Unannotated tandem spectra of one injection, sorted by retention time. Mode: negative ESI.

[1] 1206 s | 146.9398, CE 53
strong (>30%): 61.9883

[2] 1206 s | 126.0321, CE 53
strong (>30%): 126.0314 67.0580 50.9606

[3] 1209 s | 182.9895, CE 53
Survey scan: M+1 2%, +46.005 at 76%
strong (>30%): 68.9958
medium (5-30%): 112.9871

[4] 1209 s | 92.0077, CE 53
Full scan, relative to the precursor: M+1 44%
strong (>30%): 82.4114 62.8150 62.1698 53.2446

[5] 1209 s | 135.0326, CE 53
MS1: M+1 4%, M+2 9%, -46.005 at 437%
strong (>30%): 92.0264 135.0328 65.0146
medium (5-30%): 89.0253 66.0099 91.9932 69.8838 82.9286

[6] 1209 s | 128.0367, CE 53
strong (>30%): 128.0369
medium (5-30%): 91.9912 95.6866 84.1751 100.4505 81.7357 101.9113 66.5741 67.3034 63.1784

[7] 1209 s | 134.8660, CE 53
strong (>30%): 134.8669 92.0263 65.0146
medium (5-30%): 89.0254 91.9918 66.0099 70.0521 69.0415

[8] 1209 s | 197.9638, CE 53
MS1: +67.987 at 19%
strong (>30%): 61.9883
medium (5-30%): 68.9959
weak (<5%): 65.6745 53.0350 85.3618 55.5209

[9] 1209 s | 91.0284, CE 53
strong (>30%): 70.1595 77.8214 56.2729 62.1858 63.3286

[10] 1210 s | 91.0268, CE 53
strong (>30%): 80.1800 74.7902 53.7582

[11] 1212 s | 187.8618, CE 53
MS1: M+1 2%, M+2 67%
strong (>30%): 61.9883 141.8695 159.8801
medium (5-30%): 187.8624

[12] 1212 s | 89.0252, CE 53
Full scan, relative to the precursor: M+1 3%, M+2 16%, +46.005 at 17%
strong (>30%): 89.0251
weak (<5%): 59.0137 59.9085 54.4581 51.2049

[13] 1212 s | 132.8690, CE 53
strong (>30%): 132.8693 68.9959
medium (5-30%): 110.0241 112.9874

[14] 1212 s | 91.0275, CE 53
strong (>30%): 73.0702 60.3754 64.9732 61.2133 86.2280 79.6172 54.6868

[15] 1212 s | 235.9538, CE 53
strong (>30%): 61.9883
weak (<5%): 91.9896 174.0157

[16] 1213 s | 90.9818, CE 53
strong (>30%): 89.1937 60.0020 66.4609 84.9534 57.4177

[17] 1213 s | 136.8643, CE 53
strong (>30%): 136.8641 93.0356
medium (5-30%): 134.4068 59.0574 56.4640 63.3226

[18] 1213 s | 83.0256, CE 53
strong (>30%): 83.0256
medium (5-30%): 72.3335 51.5322

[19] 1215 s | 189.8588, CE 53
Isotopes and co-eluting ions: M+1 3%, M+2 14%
strong (>30%): 61.9883 143.8665 161.8771
medium (5-30%): 189.8596

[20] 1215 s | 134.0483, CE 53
strong (>30%): 134.0485 107.0376
medium (5-30%): 91.9916 79.0094

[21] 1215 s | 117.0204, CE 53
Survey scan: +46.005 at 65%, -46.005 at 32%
strong (>30%): 73.0297 91.9919 99.9270 82.7919
medium (5-30%): 96.3262 85.5311 87.3209 63.2423

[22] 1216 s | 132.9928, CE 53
strong (>30%): 68.9958
medium (5-30%): 91.9896 71.0143 56.9227 62.0490

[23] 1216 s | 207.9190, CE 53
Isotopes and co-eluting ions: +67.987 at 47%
strong (>30%): 61.9883
medium (5-30%): 91.9899 97.9679 66.9838 74.0622

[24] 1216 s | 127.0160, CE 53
strong (>30%): 82.9466
medium (5-30%): 91.9914 72.0539 100.8510 59.0906 51.0695

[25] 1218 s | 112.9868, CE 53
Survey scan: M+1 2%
strong (>30%): 68.9959

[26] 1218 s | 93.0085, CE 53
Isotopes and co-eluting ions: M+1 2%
strong (>30%): 93.0100 65.0145 62.0670

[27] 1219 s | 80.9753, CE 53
strong (>30%): 53.1543

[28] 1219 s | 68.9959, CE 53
strong (>30%): 53.1448

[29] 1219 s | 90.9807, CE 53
strong (>30%): 72.2640 62.8334

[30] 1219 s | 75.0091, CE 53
strong (>30%): 75.0091
medium (5-30%): 62.3380 53.6967 67.2710

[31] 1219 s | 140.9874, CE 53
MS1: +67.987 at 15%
strong (>30%): 91.9916 91.9228 129.1126 67.9683

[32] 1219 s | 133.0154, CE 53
strong (>30%): 68.9959
medium (5-30%): 91.9894 112.9874

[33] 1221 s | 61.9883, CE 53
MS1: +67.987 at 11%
strong (>30%): 61.9883

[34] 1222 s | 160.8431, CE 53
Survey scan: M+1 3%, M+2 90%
strong (>30%): 160.8435
medium (5-30%): 106.7089 91.9893 75.5403 53.4696

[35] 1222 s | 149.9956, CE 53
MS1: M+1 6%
strong (>30%): 106.0057 147.4030 100.2901 82.8137 93.4067 146.2135 87.4310 59.4265 70.4273 83.6139

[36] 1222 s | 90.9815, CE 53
strong (>30%): 69.8510 85.0327 53.0465 50.4177

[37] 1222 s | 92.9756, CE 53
strong (>30%): 65.0145 57.2206 82.7302 53.3497 53.7392

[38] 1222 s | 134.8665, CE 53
strong (>30%): 92.0262 134.8670
medium (5-30%): 65.0148 66.0099 89.0255 91.9889 57.0524

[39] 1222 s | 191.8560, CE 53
strong (>30%): 61.9884
medium (5-30%): 145.8635 163.8735 91.9909

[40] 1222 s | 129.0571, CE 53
strong (>30%): 84.9438
medium (5-30%): 91.9909 86.7046

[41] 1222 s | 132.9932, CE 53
strong (>30%): 68.9957
medium (5-30%): 91.9917 59.9919

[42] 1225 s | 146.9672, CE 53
strong (>30%): 61.9883

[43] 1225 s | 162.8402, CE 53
strong (>30%): 162.8403
medium (5-30%): 61.9886 136.3162 91.9911 145.7663 90.6807 52.2541 62.2470

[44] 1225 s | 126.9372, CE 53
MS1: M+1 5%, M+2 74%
strong (>30%): 82.9466
medium (5-30%): 98.7162 65.1703 86.7188 64.8114 53.0046

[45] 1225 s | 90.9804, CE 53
strong (>30%): 71.7123 56.2165 73.3305 78.8869 63.7790

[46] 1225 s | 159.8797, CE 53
strong (>30%): 61.9883 141.8701 159.8802
medium (5-30%): 91.9920 75.9048

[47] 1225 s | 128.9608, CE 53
strong (>30%): 84.9439
medium (5-30%): 91.9925 79.2202 115.3820 72.4825 119.8148 51.9609 90.6656 110.1623 75.5747

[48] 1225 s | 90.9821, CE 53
strong (>30%): 53.1470 79.4698 60.4066 59.7717

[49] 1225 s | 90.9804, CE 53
strong (>30%): 74.3978 52.9706 62.8061 51.1893

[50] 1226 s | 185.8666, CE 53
strong (>30%): 61.9885 165.6500 139.8748 129.2796 96.5072 131.1501 69.3164 128.3230 72.4232 57.4033

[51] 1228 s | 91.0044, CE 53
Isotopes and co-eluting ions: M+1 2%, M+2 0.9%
strong (>30%): 86.6176 82.2655 66.8278 62.0865

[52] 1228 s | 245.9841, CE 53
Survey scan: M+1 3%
strong (>30%): 61.9884

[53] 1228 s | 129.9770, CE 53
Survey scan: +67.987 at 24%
strong (>30%): 61.9884
weak (<5%): 91.9900

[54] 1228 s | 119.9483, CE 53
strong (>30%): 61.9883
medium (5-30%): 81.9316 110.0845 85.8997 71.0516 70.9347

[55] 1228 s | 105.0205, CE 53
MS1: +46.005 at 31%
strong (>30%): 59.0137

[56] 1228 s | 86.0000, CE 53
strong (>30%): 86.0004
medium (5-30%): 65.9334 65.9592 75.4607 52.5164

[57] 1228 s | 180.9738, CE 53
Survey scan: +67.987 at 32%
strong (>30%): 91.9918 92.9209 62.6512 75.3718 78.1747 51.0997

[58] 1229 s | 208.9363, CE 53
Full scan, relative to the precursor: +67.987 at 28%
strong (>30%): 61.9884
medium (5-30%): 68.9960 91.9929 166.9204 60.9468 53.8954

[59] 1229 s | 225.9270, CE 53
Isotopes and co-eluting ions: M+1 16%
strong (>30%): 61.9884
medium (5-30%): 91.9905 154.9685 188.0749

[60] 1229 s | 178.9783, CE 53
strong (>30%): 84.9911
medium (5-30%): 91.9894 79.9964 91.6535 103.6069

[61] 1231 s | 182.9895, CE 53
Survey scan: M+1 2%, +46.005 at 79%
strong (>30%): 68.9958
medium (5-30%): 112.9871

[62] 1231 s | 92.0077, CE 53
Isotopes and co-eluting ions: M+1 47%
strong (>30%): 87.1495 79.6488 68.4842

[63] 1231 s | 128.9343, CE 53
strong (>30%): 84.9438
medium (5-30%): 65.2628 77.9369 72.2920 72.8551 68.2127 69.7041

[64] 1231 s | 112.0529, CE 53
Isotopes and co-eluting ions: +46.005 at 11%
strong (>30%): 112.0531
medium (5-30%): 68.9962 79.1148 87.4264 51.2488 107.4961 83.2180 59.2765 63.1645

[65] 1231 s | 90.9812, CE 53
strong (>30%): 71.0612 88.8877 60.6000 56.8612 63.4092 68.2516 57.6201 81.6565 71.9006 54.6727

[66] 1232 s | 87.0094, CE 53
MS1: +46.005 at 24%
strong (>30%): 62.6799 68.2702 52.7788 83.6116 56.5716

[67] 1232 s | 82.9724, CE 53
strong (>30%): 73.0330 63.4145 68.3796 77.1026 66.8502

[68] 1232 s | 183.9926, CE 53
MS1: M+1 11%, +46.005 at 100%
strong (>30%): 68.9958 69.9992
medium (5-30%): 113.9909 112.9869 57.9757 60.0770 81.0330 67.0044 50.0363

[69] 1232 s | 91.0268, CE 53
strong (>30%): 86.0187

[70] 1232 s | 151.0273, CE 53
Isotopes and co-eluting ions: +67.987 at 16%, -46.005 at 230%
strong (>30%): 91.9920 101.0561 92.6274 62.8548 87.4860 66.0771 53.6522

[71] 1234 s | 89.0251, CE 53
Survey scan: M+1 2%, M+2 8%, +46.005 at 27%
strong (>30%): 89.0251
weak (<5%): 77.9491 78.2931 57.5280 63.2427 51.1868

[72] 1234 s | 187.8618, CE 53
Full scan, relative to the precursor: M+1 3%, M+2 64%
strong (>30%): 61.9884 141.8694 159.8798
weak (<5%): 187.8617

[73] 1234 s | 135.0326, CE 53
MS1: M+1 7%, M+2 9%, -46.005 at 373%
strong (>30%): 92.0262 135.0328 65.0146
medium (5-30%): 89.0250 66.0098 91.9912 58.9049

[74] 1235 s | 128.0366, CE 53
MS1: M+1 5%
strong (>30%): 128.0367 91.9901 86.5029 75.3298
medium (5-30%): 66.9586 75.5036 50.8550 57.3080

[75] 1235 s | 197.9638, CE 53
strong (>30%): 61.9882
medium (5-30%): 68.9959 189.7047 190.4459 132.3115 87.0369 75.7841 85.5636 62.2861
weak (<5%): 54.1127

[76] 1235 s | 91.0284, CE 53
strong (>30%): 81.2936 57.0285 68.6291 58.3256 62.4157 64.7342 54.1875 51.2331

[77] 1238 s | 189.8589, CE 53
strong (>30%): 61.9884 143.8667 161.8769
medium (5-30%): 189.8586
weak (<5%): 91.9895 173.1990

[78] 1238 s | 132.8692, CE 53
strong (>30%): 132.8694 68.9958
medium (5-30%): 91.9925 86.0956

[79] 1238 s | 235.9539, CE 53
strong (>30%): 61.9883

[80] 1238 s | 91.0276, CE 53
strong (>30%): 87.5155 67.6024 51.9153

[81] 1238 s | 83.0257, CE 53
strong (>30%): 83.0257

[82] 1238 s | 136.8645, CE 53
strong (>30%): 136.8645 93.0355 91.9932
medium (5-30%): 63.9262

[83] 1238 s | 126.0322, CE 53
strong (>30%): 68.9382 75.9549 57.0185 67.0737

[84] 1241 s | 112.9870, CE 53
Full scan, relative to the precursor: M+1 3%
strong (>30%): 68.9959
weak (<5%): 112.9871

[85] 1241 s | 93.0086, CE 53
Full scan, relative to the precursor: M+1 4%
strong (>30%): 65.6769 78.7769 71.7320 61.7516

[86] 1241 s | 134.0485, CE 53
strong (>30%): 134.0486
medium (5-30%): 107.0373 74.9104

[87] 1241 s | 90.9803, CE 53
strong (>30%): 60.4062 75.0159 69.0186

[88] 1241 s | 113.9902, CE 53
strong (>30%): 68.9959 91.9925 69.9994 87.0272

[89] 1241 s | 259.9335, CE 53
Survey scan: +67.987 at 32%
strong (>30%): 61.9883
medium (5-30%): 91.9907 108.6476 231.5997 63.7052 65.7880 69.9443 70.6301 52.3086

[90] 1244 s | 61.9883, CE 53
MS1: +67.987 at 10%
strong (>30%): 61.9883

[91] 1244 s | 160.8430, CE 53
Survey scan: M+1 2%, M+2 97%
strong (>30%): 160.8436
medium (5-30%): 86.7086 89.6307 53.8856 67.9020

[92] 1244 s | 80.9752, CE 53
strong (>30%): 69.0169 67.7912 56.5816

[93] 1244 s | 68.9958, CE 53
strong (>30%): 56.8000

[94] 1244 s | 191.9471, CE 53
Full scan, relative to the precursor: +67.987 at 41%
strong (>30%): 61.9883
medium (5-30%): 145.8641 163.8748

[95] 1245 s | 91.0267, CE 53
strong (>30%): 54.6213 62.2452

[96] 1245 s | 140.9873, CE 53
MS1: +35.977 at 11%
strong (>30%): 90.6640 91.9895 62.3064 89.4499 92.0097 66.7351 74.9363

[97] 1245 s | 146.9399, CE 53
strong (>30%): 61.9883

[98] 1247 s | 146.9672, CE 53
strong (>30%): 61.9884

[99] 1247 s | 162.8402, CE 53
strong (>30%): 162.8404
medium (5-30%): 61.9884 91.9929 91.9877 113.0625 120.9965 57.0571

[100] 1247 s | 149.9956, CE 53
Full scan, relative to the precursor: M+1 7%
strong (>30%): 91.9896 149.9962 106.7709 105.4407 60.0806 50.3303

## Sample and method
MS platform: Thermo Q Exactive Orbitrap
Study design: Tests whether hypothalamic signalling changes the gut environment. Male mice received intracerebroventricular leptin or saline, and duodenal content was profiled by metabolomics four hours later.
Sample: run type: pooled QC; material: Duodenum; chromatography: HILIC; Merck SeQuant ZIC-HILIC (150 x 2.1 mm, 5 µm)
Study: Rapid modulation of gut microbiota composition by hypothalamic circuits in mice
